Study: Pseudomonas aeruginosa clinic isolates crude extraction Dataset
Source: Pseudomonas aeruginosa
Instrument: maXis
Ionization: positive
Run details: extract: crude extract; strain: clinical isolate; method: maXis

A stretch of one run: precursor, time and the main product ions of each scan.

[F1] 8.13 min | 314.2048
314.2052	999
175.0585	787
146.0567	427
189.0741	376
188.0671	341
186.0489	322
172.0773	308
276.9069	198
174.0518	170
160.0675	162
176.0648	160
224.9092	150
312.1815	141
99.0851	134
82.9486	131
216.0961	127
285.1057	124
139.8811	119
52.0697	117
180.9425	117
200.0885	117
158.0560	115

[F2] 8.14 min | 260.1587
260.1594	999
175.0583	719
146.0543	197
176.0663	185
186.0518	133
147.0620	118
158.0535	81
218.9337	79
189.0719	69
235.9410	58
199.9310	57
234.9382	56
172.0754	55
217.0650	55
132.9586	54
190.0879	54
199.9113	53
121.0698	53
131.0413	51
191.9766	51
116.9267	48
175.9210	48

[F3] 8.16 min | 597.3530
597.3529	999
211.0567	640
579.3452	530
409.2808	367
313.0943	339
399.1888	322
330.1065	307
313.1909	305
561.3317	292
580.3505	264
477.2461	260
329.0858	210
438.2271	205
563.3501	203
455.2280	201
562.3561	195
561.3649	194
211.1259	188
312.1964	177
340.1183	173
411.1912	173
400.1865	166

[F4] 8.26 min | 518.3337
518.3308	999
516.3952	274
166.0824	186
307.1901	176
398.2760	171
365.1586	169
499.2921	166
515.3065	164
313.2057	161
437.1326	151
261.1582	144
424.4547	144
244.1721	142
286.1747	142
395.2174	142
515.3701	142
336.1900	137
373.1994	137
294.2424	134
510.5934	134
394.1031	132
434.7986	132

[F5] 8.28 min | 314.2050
314.2066	999
175.0569	968
188.0667	529
146.0577	345
189.0733	337
186.0533	203
176.0645	179
202.0807	170
48.0195	144
91.0407	135
174.0522	130
147.0653	120
267.9056	120
268.1954	120
158.8898	118
146.0163	116
199.0657	114
187.0558	113
184.0810	109
259.7803	109
46.9382	108
155.1784	108

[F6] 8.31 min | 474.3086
474.3093	999
363.1663	300
471.3521	116
364.1584	88
469.6845	87
472.3517	80
209.1529	76
420.2270	76
296.1870	68
303.2287	67
417.9397	67
399.0703	66
453.2137	66
313.1979	65
383.4477	65
307.1035	61
177.1446	60
329.8741	60
413.0986	59
208.1043	58
289.1705	57
325.2734	57

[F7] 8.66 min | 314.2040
314.2063	999
175.0582	640
188.0643	249
189.0744	242
146.0549	219
174.0514	196
176.0666	189
202.0808	170
200.0604	164
212.9150	164
186.0515	140
149.0459	118
170.0663	118
86.8632	115
57.9630	113
184.0621	113
198.8020	113
96.9936	111
159.0879	111
173.9532	110
172.0747	108
179.1277	108

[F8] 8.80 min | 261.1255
175.0586	999
176.0625	329
159.0628	289
188.0689	287
261.1258	145
189.0736	130
104.9834	125
89.9546	117
235.9441	108
45.0177	105
130.9987	103
160.0678	94
178.1095	94
167.0219	90
177.0678	90
202.0828	90
227.1160	90
169.1338	83
174.0529	83
172.0721	82
180.9345	80
187.0942	80

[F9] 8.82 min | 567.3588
277.1719	999
327.1519	918
278.1747	291
329.1689	265
328.1534	202
279.1830	181
314.2050	141
158.9600	139
284.1628	121
286.1706	115
226.9454	111
285.1729	100
303.1733	90
444.0548	90
179.1383	88
237.0453	88
252.9112	88
508.5864	87
287.2154	75
289.7051	75
444.8264	75
180.9024	74

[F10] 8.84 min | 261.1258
175.0586	999
147.0658	667
188.0638	318
261.1268	283
162.0485	239
148.0640	230
176.0612	205
130.9982	171
105.9619	154
117.8956	154
133.9029	151
107.0807	144
122.0786	144
159.0632	144
174.0440	144
189.0737	142
202.0842	142
145.0756	137
177.0691	137
161.0432	132
200.9166	129
164.9206	127

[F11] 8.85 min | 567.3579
277.1712	999
327.1513	787
278.1774	249
329.1479	188
329.1737	132
328.1559	114
286.1738	113
289.1874	113
533.8463	94
60.9349	90
288.1857	90
303.0694	90
390.8758	88
127.0085	87
177.1102	87
226.9444	87
409.3474	86
263.9355	84
340.8340	83
299.1933	82
100.9470	80
244.1628	80

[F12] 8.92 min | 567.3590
277.1711	999
327.1517	432
226.9470	243
278.1768	174
329.1646	148
441.2343	121
532.3358	112
328.1600	111
284.1597	106
288.1815	102
270.1763	101
314.2070	101
272.1973	100
313.1711	100
279.1875	97
286.1780	87
567.3612	75
276.1131	73
425.2213	73
120.9845	72
162.0595	71
554.6804	71

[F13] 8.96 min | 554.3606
554.3616	999
274.1797	213
551.3820	153
552.3789	135
552.4222	133
144.0710	104
390.2783	103
397.2644	103
133.0817	101
166.0798	95
415.2440	95
470.9441	95
315.2606	94
269.2062	88
303.2010	86
528.7618	86
292.1580	85
314.2267	85
352.2080	85
534.3243	85
485.2698	82
546.0292	82

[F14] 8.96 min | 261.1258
175.0591	999
147.0648	286
176.0617	216
130.0618	177
188.0643	157
248.1295	146
146.0544	137
124.8990	128
210.1350	119
195.9461	111
130.9252	106
177.0678	101
181.1593	100
151.1831	98
189.0637	98
117.1000	95
244.1007	95
174.8989	93
247.1400	90
152.8384	87
244.2436	87
104.1130	82

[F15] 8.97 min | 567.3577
277.1696	999
327.1532	512
286.1740	328
532.3484	321
532.8436	230
279.1889	199
278.1747	177
226.9479	172
280.1934	140
284.1562	131
328.1556	125
314.2030	123
313.1749	120
288.1870	118
424.8168	113
343.8517	101
129.0972	95
171.9886	95
330.1646	91
406.8201	90
401.3264	89
519.7898	87

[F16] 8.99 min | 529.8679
527.3811	999
133.0842	758
188.0958	516
144.0736	433
501.9247	316
166.0900	287
274.1784	287
314.2408	287
210.1234	275
276.1613	275
233.0778	266
260.1555	266
528.2782	266
461.0856	258
527.4943	258
115.0705	254
515.3462	250
395.2174	246
340.0486	241
484.7091	241
522.8599	241
111.1172	237

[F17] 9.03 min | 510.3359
510.3338	999
313.2485	125
341.2300	118
260.1619	108
507.3719	107
359.2262	103
437.1950	81
455.8853	81
508.5460	81
281.1340	80
325.2017	79
227.0561	78
490.3086	78
316.0592	77
438.4810	77
507.2995	76
287.1749	73
188.1001	72
333.2569	72
469.2716	72
298.0761	71
331.2443	71

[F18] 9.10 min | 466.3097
466.3097	999
329.2391	212
464.3206	135
284.1594	130
333.1553	113
321.2110	112
399.9171	110
421.2562	107
328.2144	104
418.8022	100
422.7926	100
205.2021	95
413.7336	95
343.1771	90
463.3392	89
184.8753	87
344.2244	87
158.9600	85
203.0763	85
338.8539	85
364.0837	84
209.0752	82

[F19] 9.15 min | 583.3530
583.3520	999
288.0097	148
420.8726	112
522.3370	112
401.1822	107
281.1498	105
581.3525	104
441.6898	101
491.8072	99
236.1335	97
258.1414	97
260.1619	97
467.7295	97
580.7540	95
287.0214	94
344.1174	92
270.2025	91
310.1815	91
324.9865	91
579.8054	91
293.1448	90
270.1741	87

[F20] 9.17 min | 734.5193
575.4916	999
576.4927	600
577.5077	142
591.4867	112
239.2285	96
337.2688	91
313.2664	85
319.2560	78
509.4039	77
592.5233	76
591.5303	75
306.2735	68
164.0074	57
734.5190	56
575.4060	55
263.2353	53
501.4747	53
179.8392	52
291.2578	50
313.1839	50
479.2638	50
249.0480	50

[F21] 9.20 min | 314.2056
314.2064	999
175.0581	612
176.0668	395
146.0547	377
147.0637	288
217.1002	250
174.0495	233
188.0676	230
202.0784	159
160.0376	154
169.0252	152
187.0915	147
189.0062	144
228.0853	142
300.1642	142
201.0717	139
184.8834	137
187.0486	137
141.0385	134
144.0449	134
154.1297	134
160.0653	134

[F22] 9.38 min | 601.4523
601.4522	999
327.2182	319
436.9496	177
210.7958	163
553.3367	158
526.2857	149
391.8438	144
447.3007	144
459.1869	142
221.0451	139
407.1892	139
466.3797	139
532.2986	135
534.3795	135
181.1138	132
502.7940	130
599.6619	130
288.1972	128
588.5259	128
258.1382	125
223.1408	123
393.8702	123

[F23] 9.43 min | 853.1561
853.1546	999
495.0388	101
627.5025	99
512.8792	89
534.8301	86
749.7606	85
540.1240	84
628.7637	82
173.1121	80
272.1973	80
362.9181	80
595.8493	80
448.8543	79
808.5014	78
447.8772	77
384.3011	75
483.2564	75
717.3107	75
466.2981	74
642.8165	72
651.2303	70
197.9643	69

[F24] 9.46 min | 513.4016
513.4027	999
242.1499	280
60.0824	185
140.8402	175
106.9461	167
260.1530	162
248.9287	151
404.0526	151
496.3699	149
499.4279	146
510.8272	146
226.9662	144
445.2586	144
280.8763	141
285.1427	141
384.8405	139
233.1659	136
366.7834	136
510.3598	136
242.9150	134
375.2426	134
330.8177	128

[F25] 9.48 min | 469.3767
469.3766	999
282.2301	152
227.9051	128
131.1073	119
241.1635	110
380.8697	105
399.2928	105
270.8895	102
441.2468	100
328.2253	98
288.1904	96
121.0610	95
385.1633	89
466.5215	89
467.3553	88
143.0630	86
422.8049	86
426.1693	86
223.8277	84
130.9889	82
460.7952	82
158.9550	79

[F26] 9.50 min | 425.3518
425.3564	999
222.8980	246
313.2050	243
240.9160	238
242.9057	210
149.9408	155
306.1173	155
254.0734	153
342.8301	153
360.8535	150
288.1870	145
365.2042	142
295.1848	140
237.2872	132
326.7207	132
351.0481	132
412.9127	132
370.7213	129
241.1265	127
241.9085	124
286.1882	122
314.2161	122

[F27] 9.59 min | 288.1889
288.1888	999
175.0585	546
186.0511	418
286.1766	254
146.0582	144
147.0649	128
188.0661	128
187.0537	106
202.0833	77
201.0702	76
174.0516	76
176.0625	73
162.0519	72
200.1007	65
240.1268	64
200.0654	61
241.2315	49
246.3027	49
272.1284	49
119.0642	47
177.0649	47
48.0030	45

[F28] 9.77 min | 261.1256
175.0575	999
188.0676	146
176.0620	143
146.0582	133
162.0519	126
159.0666	122
147.0667	112
183.8059	87
248.1282	84
190.0879	83
256.1066	79
126.0330	75
189.0801	74
172.0695	72
208.9832	71
235.7883	71
245.1100	71
211.1165	70
188.0967	68
147.8922	66
247.1151	64
186.0970	63

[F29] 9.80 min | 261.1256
175.0579	999
147.0627	357
146.0524	267
188.0674	241
159.0648	199
176.0625	191
117.0526	154
192.0675	130
130.0614	126
261.1253	126
113.9510	124
213.2256	122
133.8246	120
155.8755	120
246.1050	120
200.0998	116
156.8828	114
189.0629	114
248.1238	110
127.1565	106
152.1016	100
71.0506	98

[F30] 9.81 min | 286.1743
186.0508	999
286.1754	949
175.0598	762
188.0653	274
202.0797	208
187.0536	171
162.0544	163
176.0611	159
174.0499	132
159.0691	124
200.0651	122
147.0654	107
146.0537	98
172.0682	98
55.0455	91
198.0819	87
189.0764	85
217.2409	85
154.9357	84
160.0816	80
151.0584	76
185.0867	76

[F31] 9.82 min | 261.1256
175.0567	999
147.0641	212
176.0651	206
248.1260	199
172.0681	170
129.9212	148
73.9944	133
122.0940	124
231.1505	122
146.0537	121
234.1115	117
190.0742	115
232.1192	111
106.0623	108
248.1824	108
140.9771	106
188.0640	106
213.0979	106
50.9945	104
187.0887	104
247.9067	104
114.0317	102

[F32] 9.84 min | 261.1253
175.0573	999
188.0650	683
176.0615	514
159.0634	393
147.0669	375
261.1238	342
177.0625	294
93.0577	235
248.1260	235
97.8653	220
186.0978	220
237.0208	220
119.0690	217
249.7422	217
78.8997	202
245.1055	202
144.0401	198
104.0764	187
127.0107	184
187.0488	184
194.2181	180
202.1505	180

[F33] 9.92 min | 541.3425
541.3416	999
284.1581	67
286.1749	56
391.8005	56
260.1660	45
133.9904	42
539.8416	41
261.1703	40
285.1681	39
373.1633	39
402.8141	38
387.0902	37
158.9550	37
405.6975	37
516.7243	37
282.1312	36
308.8972	35
134.9961	35
526.4226	35
246.0686	34
522.6052	33
200.9617	33

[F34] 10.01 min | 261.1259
175.0578	999
176.0637	390
188.0679	265
147.0634	258
189.0691	225
146.0554	168
186.0536	128
237.0085	119
126.1626	110
139.9564	110
204.9799	108
156.2034	104
248.1103	104
171.8452	102
224.7810	102
103.0199	101
159.0664	101
248.1328	101
162.0620	99
190.0715	97
77.0555	93
188.1240	93

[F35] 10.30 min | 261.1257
175.0585	999
176.0607	221
188.0637	211
147.0589	171
146.0572	129
77.8836	127
177.0705	123
233.0869	117
247.1150	117
130.0595	115
173.0833	111
103.0462	110
132.0382	106
197.8552	104
139.9823	102
176.9911	102
218.0273	102
246.1186	102
95.8646	98
189.0852	98
248.0915	98
148.0688	96

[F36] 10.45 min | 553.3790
313.1745	999
553.3766	273
314.1778	183
263.1927	61
315.1755	42

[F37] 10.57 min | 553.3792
313.1740	999
553.3774	264
314.1783	208
315.1769	77
263.1925	47
256.1624	35
312.1647	33
231.7467	25
390.8444	25
182.8175	25
210.9662	25
109.1385	24
67.9844	24
260.1534	24
209.9447	23
282.8800	23
80.8981	23
370.1394	23
201.1337	22
221.2463	22
264.2426	22
316.1802	22

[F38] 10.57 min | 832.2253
355.0630	999
299.0558	372
357.0614	342
356.0633	306
221.0804	242
281.0460	212
415.0291	173
503.0992	171
239.0905	161
504.1023	159
429.0844	138
430.0811	138
226.9461	104
300.0584	95
416.0309	89
369.1138	81
295.0956	80
505.0957	79
489.0403	70
431.0743	68
359.0222	68
147.0638	66

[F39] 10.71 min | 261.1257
175.0572	999
176.0665	727
248.1209	453
188.0688	438
261.1280	371
159.0653	317
147.0632	287
160.0844	278
174.8279	244
234.1175	235
186.0482	220
126.1626	205
49.9362	199
91.8815	196
134.8390	196
134.1147	193
200.1082	193
94.9476	181
244.1100	175
204.1009	172
98.1272	166
134.0848	166

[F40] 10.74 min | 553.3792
313.1750	999
553.3753	369
314.1764	330
263.1947	180
270.1807	162
315.1772	125
551.3572	88
286.1664	74
158.9608	70
288.2006	67
551.8405	67
271.1908	66
205.0824	64
312.1653	64
210.9373	60
217.1002	55
245.7942	54
250.0912	53
211.1454	49
272.1580	49
511.3308	48
279.9171	47

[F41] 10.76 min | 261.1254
175.0592	999
147.0631	399
261.1225	301
248.1249	267
188.0684	243
246.1058	216
176.0662	171
117.1430	149
144.0425	137
259.1267	135
202.0827	122
147.1071	115
195.1256	115
120.0782	111
145.0780	111
168.1703	109
216.1312	109
174.9752	107
130.9866	105
121.9380	100
132.9792	98
140.8355	98

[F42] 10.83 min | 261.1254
175.0593	999
261.1274	398
188.0669	294
245.1161	278
176.0657	147
187.0561	139
248.1232	137
93.0654	133
229.8279	129
227.8240	125
159.0628	123
186.0482	121
224.0063	121
144.0497	120
197.7881	120
133.0514	116
52.0611	114
86.0845	114
92.8832	112
242.1468	112
204.1748	108
106.0643	102

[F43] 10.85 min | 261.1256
175.0574	999
146.0581	432
248.1208	389
186.0536	381
176.0658	352
261.1277	349
223.7980	261
246.0593	258
247.1227	247
252.0926	236
253.8611	232
204.0611	222
154.1000	214
188.0625	214
258.9698	203
158.0560	196
239.0062	189
207.0926	185
186.0916	182
252.8037	182
232.1041	178
249.1108	163

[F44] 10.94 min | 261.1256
175.0588	999
174.0477	334
261.1243	298
146.0548	277
176.0642	271
188.0678	271
194.2209	206
259.1413	206
176.1480	188
233.1143	173
130.0595	170
159.0632	164
249.1232	164
119.0690	161
138.0265	161
187.0860	161
189.0727	158
70.0798	155
136.1077	152
220.1087	152
148.0643	149
214.1124	149

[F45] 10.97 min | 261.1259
175.0583	999
261.1232	531
247.1139	224
176.0609	203
199.1611	179
246.1143	174
201.0604	163
160.1786	151
249.1390	142
146.0608	136
188.0654	136
259.1235	136
90.0923	131
179.9192	131
130.0589	129
231.0931	124
148.0664	122
147.0492	120
153.1287	118
200.0998	115
147.0648	113
185.1864	113

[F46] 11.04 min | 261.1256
175.0583	999
261.1259	259
188.0666	217
146.0558	165
162.0494	141
144.0807	137
186.0943	135
216.0932	133
156.8729	129
245.1151	129
159.0603	121
189.0773	119
132.8279	117
147.0625	113
187.0860	113
259.1395	113
246.1170	109
95.0581	107
177.0626	107
200.0998	107
201.1055	107
148.8492	103

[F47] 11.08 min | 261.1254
175.0582	999
259.1491	388
215.1586	326
147.0638	323
261.1278	299
245.1148	282
95.0581	254
151.9496	237
248.1252	227
247.1369	220
248.9946	216
249.1422	213
146.0551	209
130.0640	199
160.9448	199
158.2060	192
181.1700	192
165.8953	189
186.0509	185
184.0730	182
158.0585	178
239.0031	178

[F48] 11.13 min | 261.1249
175.0585	999
245.1142	324
176.0614	260
248.1269	255
145.0229	185
188.0706	180
141.9826	176
144.0712	168
261.1275	166
93.0577	161
200.1024	161
246.1092	158
162.0468	151
67.9106	143
105.0303	136
147.0655	134
160.0729	134
177.0573	134
232.0980	129
130.0660	121
185.0793	121
202.0855	114

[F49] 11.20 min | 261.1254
175.0578	999
200.0998	262
147.0626	221
234.1145	185
91.0615	183
160.0653	144
187.0538	142
140.0905	135
202.1449	130
191.7754	125
248.1345	125
222.1199	116
239.9326	116
130.0549	113
176.0556	113
119.0755	111
140.0388	111
218.0802	111
245.0930	111
233.1077	108
247.1227	108
172.0695	106

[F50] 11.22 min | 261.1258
175.0593	999
188.0608	457
176.0670	437
189.0676	405
146.0548	397
63.0427	333
114.1209	333
95.1105	289
147.0637	273
105.0527	265
149.0993	261
159.0597	261
177.0679	237
134.0917	233
191.0792	233
244.0945	229
230.0994	225
76.0002	221
234.1054	217
246.1254	217
90.8965	209
245.1121	209

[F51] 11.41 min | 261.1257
175.0592	999
147.0613	598
176.0644	379
162.0519	216
103.0664	197
103.0906	197
188.0674	197
173.9768	194
175.0304	194
231.0982	194
218.9417	191
236.9932	191
142.9132	188
187.0507	185
248.1331	185
189.0770	179
246.0936	179
216.0932	166
204.0825	163
197.1257	160
130.0686	151
172.1034	151

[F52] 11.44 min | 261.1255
175.0583	999
176.0636	543
248.1195	519
261.1268	392
119.0603	262
130.0618	254
189.0834	254
108.8644	246
207.0898	242
174.0477	230
245.1244	226
198.8413	222
146.0590	218
131.0686	214
188.0612	214
218.0978	214
230.8724	214
259.1330	214
175.0094	210
249.1296	206
150.8165	202
244.7382	202

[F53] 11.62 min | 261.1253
175.0572	999
261.1237	654
147.0647	487
247.1189	337
248.1293	337
188.0659	331
176.0624	299
246.9993	268
200.0948	226
173.8352	219
189.0702	216
233.1082	205
214.1212	195
103.0583	191
171.0951	191
172.0756	191
130.0630	188
159.0653	184
158.0510	170
255.0763	167
148.0664	164
236.2008	160

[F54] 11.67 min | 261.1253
175.0568	999
261.1233	844
245.1179	293
248.1257	284
247.1202	207
200.1054	182
228.8941	177
177.0591	171
78.9987	168
133.0480	168
162.0544	166
181.1486	166
220.7938	157
233.1038	157
246.1094	157
147.0595	155
177.2029	152
49.0449	146
176.0658	146
186.0536	146
144.0378	141
159.0628	132

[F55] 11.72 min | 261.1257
175.0585	999
188.0702	312
247.1202	269
248.1256	236
147.0660	215
175.0173	151
191.0847	145
177.0609	141
149.1163	130
176.0664	118
138.1223	116
146.0632	116
149.9652	116
257.1071	116
162.0519	114
145.0469	112
135.1695	110
190.0742	110
188.1540	108
159.0636	103
210.9518	103
125.1481	101

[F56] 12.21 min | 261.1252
175.0595	999
261.1257	742
147.0632	694
248.1238	519
247.1306	433
245.1117	371
144.0521	314
176.0629	314
162.0494	290
214.0484	290
189.0719	281
159.0628	276
146.0561	271
225.0107	266
206.1091	257
233.1052	247
215.0798	238
219.0064	233
234.1145	233
116.1270	223
119.8538	223
135.9940	223

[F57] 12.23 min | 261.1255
175.0578	999
248.1211	226
246.1155	189
261.1266	159
245.1024	150
159.0653	131
50.0093	118
186.0564	116
188.0655	112
247.1181	112
146.0545	110
175.0015	110
201.0717	110
177.0599	95
107.0354	92
138.0358	92
88.9219	90
241.0307	90
173.0755	88
191.0792	88
56.0707	86
147.0607	86

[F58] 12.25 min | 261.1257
175.0583	999
248.1296	236
245.1103	180
148.0664	132
147.0583	125
176.0693	115
244.0976	113
225.1032	110
146.0598	106
214.1474	102
134.0571	100
162.0544	100
174.0529	99
220.9801	99
207.0984	95
249.1246	95
189.0719	93
218.0860	93
188.0613	84
159.0616	82
163.8088	82
46.9491	80

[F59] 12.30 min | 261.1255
175.0585	999
188.0666	488
261.1287	466
176.0601	220
248.1229	215
186.0835	189
119.0061	166
146.0572	161
147.0640	158
121.0764	152
245.1179	152
233.1264	150
246.0999	147
160.8842	144
200.0998	141
234.1084	141
258.2853	141
236.1275	138
162.0544	133
159.0578	124
187.0534	124
190.0715	124

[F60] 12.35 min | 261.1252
175.0583	999
261.1257	266
176.0619	250
158.0535	208
189.0739	175
202.0844	157
190.0934	146
162.0544	142
145.8769	140
235.1077	140
222.1258	133
172.0725	126
176.0266	124
248.1268	124
229.1284	120
245.1163	120
188.0756	117
234.1297	117
193.1607	115
246.1257	115
258.1223	115
190.0715	113

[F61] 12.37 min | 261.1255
175.0573	999
261.1234	642
188.0609	396
246.1174	262
176.0603	237
170.0611	176
233.1035	170
147.0639	159
163.0587	156
187.0547	154
132.0679	148
258.1351	148
247.1183	145
236.2956	140
118.0598	137
186.0509	137
189.0719	134
159.0603	131
205.0967	131
83.8678	128
248.1322	128
99.0139	126

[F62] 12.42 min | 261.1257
175.0583	999
188.0630	383
261.1291	314
147.0643	237
176.0594	218
259.2227	155
194.8729	134
245.1131	132
183.8571	128
217.0914	126
233.1386	121
146.0554	119
240.7930	117
186.0932	113
130.0592	111
202.0798	109
108.9432	107
246.1030	107
259.1811	107
49.0644	105
249.1233	105
121.8678	98

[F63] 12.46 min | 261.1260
175.0597	999
54.9282	330
162.0517	302
240.2994	297
247.1150	293
245.1042	288
140.1000	279
146.0956	260
147.0658	260
126.9592	256
196.0241	256
160.0704	246
248.1307	237
199.1611	232
48.0167	228
174.0818	228
133.0825	218
180.0526	214
121.0873	204
201.0688	204
186.0835	200
217.0826	200
